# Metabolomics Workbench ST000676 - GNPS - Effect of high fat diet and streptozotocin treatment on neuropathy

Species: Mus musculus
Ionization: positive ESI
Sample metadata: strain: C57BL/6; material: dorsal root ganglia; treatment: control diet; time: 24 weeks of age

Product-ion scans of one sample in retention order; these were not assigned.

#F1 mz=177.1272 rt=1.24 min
59.0516,18 / 59.0674,21 / 60.0664,12 / 71.0708,29 / 71.9529,23 / 98.9759,100 / 105.0732,36 / 107.0480,22 / 119.0310,19 / 119.0897,13 / 134.1085,63 / 135.0799,50 / 149.0317,19 / 159.0422,44

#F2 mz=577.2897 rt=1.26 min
59.0659,6 / 298.3088,4 / 299.3221,7 / 388.2874,8 / 388.3082,6 / 472.1815,4 / 480.1941,5 / 516.9750,5 / 517.2525,7 / 534.2466,6 / 542.2949,3 / 560.3011,4 / 560.3985,13 / 577.2892,100

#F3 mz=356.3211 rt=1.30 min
59.0618,8 / 109.1015,7 / 151.1470,5 / 191.1797,8 / 227.1240,11 / 293.2855,6 / 303.2639,8 / 320.2536,5 / 321.2792,58 / 338.3469,8 / 339.1855,6 / 339.2409,5 / 339.2917,100 / 356.3192,42

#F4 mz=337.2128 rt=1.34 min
59.0625,100 / 135.0789,6 / 158.0688,3 / 159.0828,4 / 163.1065,3 / 173.1004,3 / 175.1136,3 / 187.1135,3 / 215.1433,6 / 236.1405,4 / 254.1516,4 / 279.0912,6 / 296.2209,4 / 337.2146,97

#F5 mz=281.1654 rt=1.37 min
95.0838,3 / 121.0286,2 / 123.0324,4 / 149.0222,53 / 150.0257,76 / 151.0283,100 / 205.0865,3 / 206.0874,10 / 207.0903,23 / 239.1510,2 / 245.2197,3 / 263.2336,4 / 265.0228,4 / 281.1648,31

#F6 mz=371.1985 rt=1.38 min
59.0617,46 / 129.0525,8 / 159.0185,12 / 173.1303,9 / 215.0885,13 / 266.9922,12 / 285.2461,18 / 286.2506,13 / 298.2213,10 / 313.2888,13 / 314.2785,11 / 336.2919,9 / 353.3453,19 / 371.1986,100

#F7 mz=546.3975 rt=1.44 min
89.0597,1 / 133.0853,2 / 165.0904,2 / 177.1125,2 / 184.0734,11 / 209.1161,2 / 247.2042,3 / 291.2275,6 / 335.2507,2 / 403.2335,7 / 485.2066,2 / 528.3547,2 / 529.3754,30 / 546.3980,100

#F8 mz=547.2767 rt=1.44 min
59.0634,8 / 177.1133,5 / 184.0719,13 / 247.2065,3 / 291.2298,7 / 292.2376,4 / 336.2602,4 / 383.1494,3 / 403.2325,5 / 404.2346,9 / 529.3528,2 / 529.3837,2 / 530.3757,39 / 547.2784,100

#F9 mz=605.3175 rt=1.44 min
59.0628,5 / 327.2328,1 / 327.3311,3 / 442.3112,1 / 443.2170,2 / 541.2557,1 / 545.2347,1 / 545.3015,2 / 561.0971,1 / 570.2986,2 / 588.4057,1 / 603.3880,1 / 605.3243,100

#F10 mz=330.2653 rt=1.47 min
91.0542,71 / 149.0220,100 / 191.1419,6 / 205.0851,40 / 239.0675,8 / 257.2468,2 / 281.2120,3 / 295.2262,5 / 295.2650,7 / 312.3200,2 / 313.1435,93 / 313.2312,9 / 313.2780,5

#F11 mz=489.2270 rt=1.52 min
59.0624,1 / 105.0694,18 / 119.0473,5 / 249.1097,9 / 357.2908,9 / 369.1570,7 / 383.1349,3 / 383.1578,6 / 392.3428,4 / 409.3741,4 / 471.2648,1 / 472.2642,1 / 489.2294,100

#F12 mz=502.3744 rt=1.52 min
89.0610,1 / 121.0650,2 / 133.0856,4 / 165.0900,4 / 177.1119,2 / 247.2054,4 / 291.2338,5 / 315.1782,2 / 335.2517,2 / 359.2085,15 / 361.2715,3 / 443.2651,2 / 485.3467,42 / 502.3690,100

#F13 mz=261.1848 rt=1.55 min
98.9759,10 / 107.0491,4 / 121.0283,34 / 135.0810,8 / 140.0015,4 / 141.0008,7 / 149.0584,58 / 177.0909,4 / 187.1141,4 / 189.1254,5 / 191.1119,5 / 203.1407,6 / 243.1792,10 / 261.1836,100

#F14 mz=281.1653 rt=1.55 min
84.0791,3 / 121.0294,4 / 122.0314,4 / 123.0338,4 / 127.0880,2 / 149.0243,58 / 150.0269,81 / 151.0282,100 / 197.1169,2 / 205.0907,6 / 206.0885,8 / 207.0916,19 / 281.1670,29

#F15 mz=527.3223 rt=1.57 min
135.0816,12 / 135.1210,4 / 149.0941,3 / 163.1476,3 / 191.1410,60 / 386.2610,2 / 398.1700,11 / 454.2260,6 / 483.1614,3 / 510.2812,5 / 510.2987,11 / 510.3331,3 / 510.3923,4 / 527.3243,100

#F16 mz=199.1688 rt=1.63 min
54.9932,17 / 69.0712,12 / 98.9750,100 / 111.1187,9 / 115.0450,7 / 116.9436,7 / 139.9982,25 / 157.0943,20 / 157.1081,10 / 157.1319,7 / 157.9745,29 / 157.9870,5 / 158.0123,32 / 181.0899,13

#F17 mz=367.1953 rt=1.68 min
88.1118,34 / 89.1161,13 / 121.0343,1 / 133.0354,1 / 191.0386,2 / 219.0660,2 / 231.0705,2 / 280.0932,1 / 309.2849,2 / 322.3067,4 / 349.3015,1 / 349.3226,2 / 350.3026,2 / 367.1935,100

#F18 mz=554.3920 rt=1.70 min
104.1057,2 / 184.0723,10 / 413.2973,4 / 457.1997,2 / 478.3256,7 / 496.3390,100 / 554.3965,18

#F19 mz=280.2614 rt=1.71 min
121.0285,5 / 122.0329,3 / 149.0229,100 / 150.0264,99 / 205.0863,6 / 206.0893,16 / 280.2634,2

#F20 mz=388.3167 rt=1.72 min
59.0633,100 / 111.0442,14 / 129.0527,50 / 133.0920,16 / 222.1186,14 / 283.2351,11 / 321.2768,37 / 328.0876,33 / 346.2407,17 / 353.3068,32 / 371.2293,79 / 371.2846,30 / 371.3166,91 / 388.3210,26

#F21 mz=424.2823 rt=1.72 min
57.0715,2 / 71.0885,2 / 83.0876,3 / 85.1011,3 / 89.0612,7 / 98.9851,4 / 133.0854,12 / 155.0106,34 / 177.1129,4 / 239.1490,32 / 253.2485,13 / 407.2566,100 / 407.3392,98 / 424.2834,51

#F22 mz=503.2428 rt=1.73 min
59.0659,9 / 119.0843,31 / 120.9687,12 / 249.1098,17 / 323.2252,12 / 339.3016,13 / 340.2953,37 / 369.1723,14 / 383.1536,16 / 406.3637,37 / 459.2373,11 / 460.2509,71 / 486.3497,26 / 503.2425,100

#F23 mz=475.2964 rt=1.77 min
59.0692,4 / 251.0457,45 / 307.1072,41 / 361.3293,25 / 363.1655,100 / 363.1840,15 / 363.1955,8 / 376.2574,8 / 378.3581,17 / 419.2377,77 / 431.2513,8 / 457.2160,8 / 458.3289,20 / 458.3466,11

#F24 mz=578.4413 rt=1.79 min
161.9581,2 / 252.2749,2 / 264.2705,5 / 282.2789,69 / 300.2878,49 / 300.3262,2 / 321.2088,4 / 457.2056,83 / 475.2178,2 / 517.1646,9 / 518.2559,80 / 518.3189,5 / 518.3549,2 / 578.4406,100

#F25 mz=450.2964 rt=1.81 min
59.0645,4 / 88.1117,8 / 226.1750,6 / 278.2830,15 / 296.2909,7 / 338.3018,3 / 391.2652,2 / 391.2967,4 / 415.2928,2 / 432.2751,4 / 432.2942,7 / 433.2721,3 / 433.2910,2 / 450.2945,100

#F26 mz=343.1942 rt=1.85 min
59.0652,1 / 157.0137,2 / 163.0726,2 / 165.0214,1 / 205.0578,2 / 282.2779,9 / 301.1427,2 / 302.1447,17 / 325.1790,2 / 325.2360,3 / 325.3179,2 / 326.1598,4 / 326.3094,2 / 343.1936,100

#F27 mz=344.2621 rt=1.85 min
95.0868,2 / 98.9867,2 / 109.1038,2 / 215.0239,2 / 240.2685,8 / 250.9972,2 / 298.2585,5 / 303.1511,2 / 326.3088,4 / 327.0054,5 / 327.0764,33 / 327.2034,2 / 327.2397,7 / 344.2604,100

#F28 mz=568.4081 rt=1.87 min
184.0731,21 / 492.3454,6 / 510.3550,100 / 568.4067,17

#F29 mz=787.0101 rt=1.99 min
473.2646,22 / 532.3376,100 / 533.3420,3 / 787.0114,25

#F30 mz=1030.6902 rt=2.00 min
104.1062,1 / 473.2645,1 / 492.3439,1 / 510.3571,6 / 511.3620,1 / 524.3743,1 / 532.3364,3 / 776.0210,1 / 938.5733,1 / 1019.7056,18 / 1020.7097,2 / 1030.6904,100

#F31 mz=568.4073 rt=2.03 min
104.1074,2 / 184.0726,12 / 492.3442,7 / 510.3548,100 / 568.4081,15

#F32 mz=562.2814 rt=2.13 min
161.9620,4 / 284.2957,4 / 284.3317,3 / 441.2072,82 / 459.2172,4 / 501.1563,3 / 502.2602,100 / 531.2736,3

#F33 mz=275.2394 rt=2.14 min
107.0493,49 / 121.0285,4 / 121.0670,6 / 135.0802,100 / 149.0603,12 / 149.0995,8 / 163.1109,72 / 177.1235,5 / 191.1069,7 / 191.1416,7 / 205.1592,19 / 219.1753,4 / 256.9655,4 / 275.2365,83

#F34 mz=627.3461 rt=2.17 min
97.0765,29 / 301.1396,5 / 302.1434,1 / 349.2122,1 / 349.2642,1 / 349.3136,4 / 509.2657,1 / 567.2223,1 / 567.2666,5 / 627.3430,100

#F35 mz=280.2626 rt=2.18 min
121.0280,5 / 122.0324,4 / 149.0232,99 / 150.0263,100 / 205.0840,6 / 206.0892,18 / 280.2637,3

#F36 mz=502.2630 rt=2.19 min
88.1123,2 / 133.0983,2 / 161.9641,2 / 189.1112,1 / 359.2025,3 / 363.3272,1 / 441.2097,31 / 444.3334,1 / 459.2274,4 / 459.2519,2 / 467.2906,3 / 485.2897,5 / 485.3454,7 / 502.2679,100

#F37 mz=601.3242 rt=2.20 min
59.0634,1 / 71.0621,14 / 119.0823,1 / 345.2109,15 / 345.2376,1 / 415.2736,1 / 442.2206,1 / 481.1802,1 / 503.2648,1 / 584.4272,1 / 599.4056,1 / 601.3290,100

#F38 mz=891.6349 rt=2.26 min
360.3175,5 / 360.3638,100 / 361.3237,3 / 361.3654,66 / 574.3284,4 / 771.4963,3 / 829.6451,3 / 830.6537,3 / 831.3175,15 / 831.4716,8 / 831.6337,16 / 831.6722,11 / 849.6484,3 / 891.6370,42

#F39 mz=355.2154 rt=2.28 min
295.1942,100 / 296.2001,3 / 313.2013,3

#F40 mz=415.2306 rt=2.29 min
119.0868,4 / 294.2630,4 / 295.1944,100 / 313.2122,2 / 355.1455,2 / 355.2188,26 / 415.2345,5

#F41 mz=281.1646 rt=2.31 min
121.0285,5 / 122.0342,3 / 123.0337,4 / 127.0874,3 / 149.0219,62 / 150.0248,77 / 151.0272,100 / 155.0859,2 / 205.0896,3 / 206.0862,8 / 207.0906,18 / 263.2359,3 / 281.1643,30

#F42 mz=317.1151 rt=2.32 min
54.9906,1 / 59.0613,2 / 98.9715,1 / 133.1040,1 / 141.0660,1 / 256.9622,8 / 282.2508,1 / 300.2677,1 / 317.1129,100

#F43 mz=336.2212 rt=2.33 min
88.1129,4 / 135.0898,3 / 149.0179,3 / 151.1108,5 / 163.1093,20 / 169.0814,4 / 195.1087,4 / 295.1909,100 / 318.2871,10 / 319.1874,13 / 319.2151,5 / 319.2764,19 / 319.3173,8 / 336.2226,86

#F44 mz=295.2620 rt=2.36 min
69.0730,27 / 139.0757,25 / 149.0243,100 / 155.1120,37 / 161.0971,27 / 162.1011,33 / 175.1178,60 / 201.0460,24 / 221.1192,61 / 226.1804,36 / 235.0541,53 / 267.1668,21 / 277.2485,50 / 279.1535,22

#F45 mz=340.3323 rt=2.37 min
59.0625,34 / 84.0828,2 / 239.1148,3 / 282.2793,72 / 298.3134,1 / 313.3321,2 / 323.2435,3 / 323.2795,2 / 340.3364,100

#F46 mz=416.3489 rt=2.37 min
59.0635,25 / 88.1147,8 / 138.1011,3 / 296.2014,8 / 297.2727,7 / 356.2348,3 / 358.3585,5 / 367.3071,7 / 381.3192,7 / 398.2961,4 / 399.2360,3 / 399.3104,10 / 399.3405,15 / 416.3528,100

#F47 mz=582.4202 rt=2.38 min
104.1053,2 / 184.0715,7 / 242.2823,5 / 301.1380,13 / 302.1535,3 / 304.2601,2 / 506.3648,4 / 524.3716,100 / 582.4229,26

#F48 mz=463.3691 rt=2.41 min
59.0647,2 / 88.1130,9 / 301.1414,4 / 342.0153,2 / 345.2260,1 / 376.2582,1 / 401.9313,1 / 403.2109,48 / 403.3321,2 / 445.2603,2 / 445.3079,1 / 446.1281,2 / 446.3804,3 / 463.3665,100

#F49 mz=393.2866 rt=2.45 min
151.0255,2 / 275.1756,2 / 292.2036,3 / 293.1935,4 / 302.1869,5 / 376.2568,100 / 393.2899,31

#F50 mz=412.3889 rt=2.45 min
59.0627,19 / 88.1171,3 / 102.1262,3 / 217.1585,5 / 242.2913,5 / 327.2265,8 / 354.2166,3 / 371.2212,11 / 376.3190,56 / 377.3447,3 / 394.3644,15 / 395.2796,4 / 395.3588,6 / 412.3846,100

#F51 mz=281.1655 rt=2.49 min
121.0304,4 / 123.0331,4 / 149.0228,55 / 150.0255,89 / 151.0281,100 / 205.0848,3 / 206.0904,6 / 207.0908,17 / 281.1650,22

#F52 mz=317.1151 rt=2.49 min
98.9746,1 / 149.0566,5 / 159.1182,1 / 196.9574,1 / 256.2656,7 / 256.9693,5 / 257.2685,23 / 274.9713,1 / 282.2235,1 / 299.1963,2 / 299.2343,2 / 317.1157,100

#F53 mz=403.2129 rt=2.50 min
59.0625,3 / 197.0802,1 / 201.1271,1 / 255.1742,1 / 321.2106,48 / 343.2013,12 / 343.3115,2 / 362.2394,5 / 368.2931,3 / 385.2779,2 / 385.3000,1 / 385.3421,4 / 386.3341,1 / 403.2145,100

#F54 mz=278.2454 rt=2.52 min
98.9762,17 / 115.0802,3 / 149.0231,70 / 151.0725,4 / 151.0798,5 / 158.0107,30 / 195.0669,6 / 205.0865,18 / 237.0873,3 / 243.1256,6 / 248.1383,3 / 261.1853,3 / 261.2380,3 / 278.2445,100

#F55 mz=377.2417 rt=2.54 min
214.9526,2 / 217.0607,3 / 235.0591,1 / 256.9669,22 / 261.0373,5 / 261.0534,3 / 279.0525,2 / 294.1568,2 / 316.9850,2 / 317.0257,2 / 336.1691,3 / 336.1877,16 / 342.3094,5 / 377.2448,100

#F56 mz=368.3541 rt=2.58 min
88.1140,21 / 89.1159,11 / 127.1113,3 / 263.2429,3 / 309.2746,5 / 309.2919,8 / 323.3033,4 / 323.3147,4 / 333.2956,13 / 350.3481,20 / 350.3768,8 / 351.3017,17 / 351.3311,6 / 368.3584,100

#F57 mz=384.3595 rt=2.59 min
59.0642,47 / 60.0611,11 / 157.1030,12 / 262.1810,13 / 271.2799,16 / 288.9318,14 / 301.1430,28 / 302.1417,100 / 349.2827,12 / 349.3118,35 / 366.3219,48 / 366.3447,22 / 366.3676,14 / 367.3584,25

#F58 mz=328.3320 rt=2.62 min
59.0627,85 / 270.2803,11 / 280.3000,2 / 286.1762,2 / 292.3060,2 / 310.3112,42 / 311.2972,14 / 328.3303,100

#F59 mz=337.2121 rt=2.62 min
59.0632,100 / 279.0994,5 / 310.3063,3 / 337.2107,63

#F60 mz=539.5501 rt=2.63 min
184.0738,5 / 185.0831,2 / 270.2792,100 / 270.3178,7 / 479.2009,2 / 479.2530,5 / 503.4630,78 / 539.5465,10

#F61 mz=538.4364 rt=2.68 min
184.0718,18 / 363.3243,3 / 390.3338,3 / 397.3204,4 / 502.4578,100

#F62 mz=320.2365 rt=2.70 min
59.0648,3 / 107.0654,9 / 107.0730,2 / 107.0812,3 / 172.9846,2 / 177.0899,8 / 200.0587,4 / 218.9231,7 / 218.9356,11 / 243.1331,11 / 285.2396,10 / 303.1892,13 / 303.2912,18 / 320.2395,100

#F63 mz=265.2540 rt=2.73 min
67.0554,2 / 81.0726,2 / 121.0254,9 / 145.0151,3 / 149.0233,100 / 191.0700,6 / 205.0860,14 / 223.0974,5 / 223.9616,3 / 247.2451,4

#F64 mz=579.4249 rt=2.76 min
301.1399,100 / 570.9136,5 / 579.4246,22

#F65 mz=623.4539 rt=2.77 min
59.0622,1 / 133.0862,4 / 313.3133,4 / 328.0844,2 / 482.3535,1 / 502.4521,4 / 511.2812,1 / 519.2218,1 / 525.3714,3 / 563.2087,1 / 606.4590,1 / 614.9300,3 / 614.9721,4 / 623.4472,100

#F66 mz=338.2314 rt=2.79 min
59.0624,100 / 60.0673,20 / 60.0829,24 / 84.0824,4 / 88.1103,3 / 123.1149,2 / 149.0255,5 / 195.0536,3 / 215.1346,4 / 279.1273,3 / 279.1556,3 / 280.0926,12 / 320.2946,32 / 320.3221,5

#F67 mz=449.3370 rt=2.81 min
59.0636,28 / 88.1105,2 / 97.0756,2 / 149.0680,6 / 170.1228,1 / 171.1553,4 / 376.2541,3 / 389.1928,3 / 414.3465,6 / 449.3409,100

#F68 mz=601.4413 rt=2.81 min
71.0655,3 / 88.1189,3 / 133.0789,3 / 177.1133,5 / 258.9376,3 / 335.1322,4 / 415.2575,4 / 505.2624,5 / 540.1995,4 / 541.2284,5 / 541.2504,2 / 543.3014,3 / 592.9358,10 / 601.4416,100

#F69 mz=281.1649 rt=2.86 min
121.0307,5 / 122.0336,4 / 123.0335,3 / 149.0224,49 / 150.0263,77 / 151.0273,100 / 198.0917,2 / 205.0818,4 / 206.0871,6 / 207.0906,18 / 263.2360,3 / 281.1651,23

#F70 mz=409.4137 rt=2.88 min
107.0507,7 / 135.0793,11 / 149.0233,20 / 149.0632,19 / 150.0257,9 / 163.1128,14 / 203.1474,7 / 231.1750,12 / 255.1388,11 / 391.2811,9 / 391.3679,14 / 392.2879,13 / 392.3434,6 / 409.4156,100

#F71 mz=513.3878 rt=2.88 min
89.0569,9 / 133.0862,6 / 177.1096,7 / 221.1371,8 / 239.1456,5 / 240.2290,18 / 256.3036,4 / 265.1649,6 / 269.2914,4 / 452.2598,11 / 496.3728,12 / 496.4027,3 / 504.8719,36 / 513.3865,100

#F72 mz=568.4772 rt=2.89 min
213.2219,5 / 256.3004,100 / 257.3114,6 / 301.2630,3 / 359.3213,5 / 449.2437,8 / 508.2857,12 / 510.2755,5 / 510.2979,29 / 510.3398,4 / 551.4357,7 / 551.4594,11 / 551.4775,4 / 568.4834,56

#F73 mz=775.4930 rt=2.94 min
127.1454,1 / 247.2019,1 / 256.3073,1 / 257.3014,1 / 291.2270,2 / 502.7881,1 / 676.3909,1 / 695.4064,1 / 713.2155,1 / 715.4694,2 / 766.9808,45 / 767.0367,1 / 767.4974,3 / 775.4926,100

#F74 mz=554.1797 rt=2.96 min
207.0320,10 / 223.0632,24 / 256.2995,7 / 266.9989,16 / 281.0508,21 / 297.0836,6 / 355.0697,63 / 371.1012,100 / 445.1183,4 / 503.1074,3 / 519.1406,5 / 537.1526,9 / 537.4349,21 / 554.1778,36

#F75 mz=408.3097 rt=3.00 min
81.0199,6 / 94.0257,5 / 149.0236,26 / 167.0347,7 / 206.1550,6 / 221.1738,56 / 249.1688,6 / 250.1772,71 / 266.1758,30 / 362.2990,18 / 391.2802,21 / 391.3550,6 / 406.2893,21 / 408.3075,100

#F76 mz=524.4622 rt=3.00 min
88.1086,13 / 104.1066,18 / 184.0698,54 / 184.0817,25 / 205.1575,12 / 256.2976,100 / 257.3104,14 / 339.2959,46 / 464.1921,37 / 464.3107,14 / 506.3551,15 / 506.3877,15 / 507.4250,34 / 507.4491,24

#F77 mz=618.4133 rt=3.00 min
88.1111,5 / 229.1399,20 / 256.3005,100 / 280.1297,13 / 334.1456,5 / 339.2852,14 / 339.2951,6 / 390.2730,8 / 455.3323,8 / 477.3722,5 / 477.4040,19 / 583.4061,8 / 600.4050,27 / 600.4504,5

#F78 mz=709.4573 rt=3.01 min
165.0919,4 / 184.0723,2 / 247.2008,4 / 256.3083,5 / 257.3064,3 / 291.2354,3 / 637.8917,3 / 649.2121,3 / 697.3869,4 / 700.9379,78 / 701.4324,4 / 709.4604,100

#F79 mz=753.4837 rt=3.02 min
256.2921,4 / 257.2958,13 / 301.1109,3 / 322.9075,4 / 475.3179,3 / 681.8837,4 / 681.9121,4 / 691.2003,5 / 693.0978,5 / 717.3611,4 / 744.9471,27 / 744.9738,30 / 744.9984,14 / 753.4823,100

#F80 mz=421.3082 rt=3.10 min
59.0631,24 / 143.1135,3 / 187.1138,3 / 198.9561,3 / 309.2028,6 / 326.0551,3 / 345.1956,3 / 361.1493,7 / 376.2453,5 / 376.2661,7 / 386.3547,4 / 403.2550,7 / 403.3734,3 / 421.3134,100

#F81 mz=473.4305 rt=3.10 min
59.0637,42 / 88.1117,93 / 128.9463,15 / 195.0672,10 / 220.1788,6 / 282.3091,19 / 301.1574,13 / 310.1968,20 / 310.2137,20 / 361.1887,5 / 413.2462,4 / 413.2783,25 / 420.2276,4 / 473.4284,100

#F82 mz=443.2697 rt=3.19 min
309.2097,87 / 323.2246,63 / 324.2293,2 / 341.2259,2 / 383.2490,27 / 385.2367,2 / 443.2684,100

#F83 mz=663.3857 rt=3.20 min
256.2888,2 / 301.1407,39 / 367.2715,7 / 385.2318,100 / 439.2150,7 / 495.2588,11 / 495.2766,8 / 522.4316,3 / 531.4290,3 / 551.3084,15 / 551.3329,10 / 607.3931,40 / 645.2210,3 / 663.3925,53

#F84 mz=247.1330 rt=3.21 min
56.0628,5 / 107.0478,63 / 127.9510,12 / 135.0819,46 / 163.1130,100 / 169.9655,10 / 186.9906,5 / 188.0895,40 / 230.1164,6

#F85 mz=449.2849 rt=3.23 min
59.0631,32 / 104.9934,9 / 137.0211,3 / 307.2618,2 / 315.2308,6 / 367.2828,100 / 372.1042,3 / 389.2632,23 / 389.2873,2 / 449.2879,54

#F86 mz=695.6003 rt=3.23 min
350.3069,4 / 351.3093,100 / 580.5206,3 / 580.5402,6 / 695.5951,36

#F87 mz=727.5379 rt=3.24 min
309.2112,15 / 323.2299,3 / 383.2516,7 / 443.2697,20 / 667.5176,100 / 727.5394,18

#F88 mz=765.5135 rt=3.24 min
309.2096,8 / 421.3262,7 / 481.2215,3 / 487.2369,4 / 635.4927,5 / 637.4912,3 / 653.4885,6 / 705.4390,5 / 705.4618,15 / 705.4890,15 / 727.5585,8 / 729.6942,11 / 729.7273,4 / 765.5141,100

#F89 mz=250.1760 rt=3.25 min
95.0908,2 / 121.0683,1 / 132.1421,3 / 167.0845,11 / 204.1932,12 / 208.1854,6 / 215.0967,6 / 215.1133,3 / 215.1278,12 / 232.0854,3 / 233.1795,5 / 250.1783,100

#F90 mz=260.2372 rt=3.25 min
98.9758,29 / 132.0803,2 / 133.0891,3 / 140.0020,10 / 146.0950,3 / 147.1045,6 / 158.9954,10 / 159.0316,9 / 160.1160,2 / 177.0608,2 / 200.0236,3 / 200.0611,4 / 219.0535,2 / 260.2378,100

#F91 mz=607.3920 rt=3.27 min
282.3120,2 / 301.1408,60 / 301.1771,2 / 323.2262,9 / 323.2559,1 / 329.2454,44 / 329.2715,1 / 329.3365,1 / 341.2427,3 / 369.1361,3 / 481.2162,2 / 547.2410,3 / 547.2709,5 / 607.3936,100
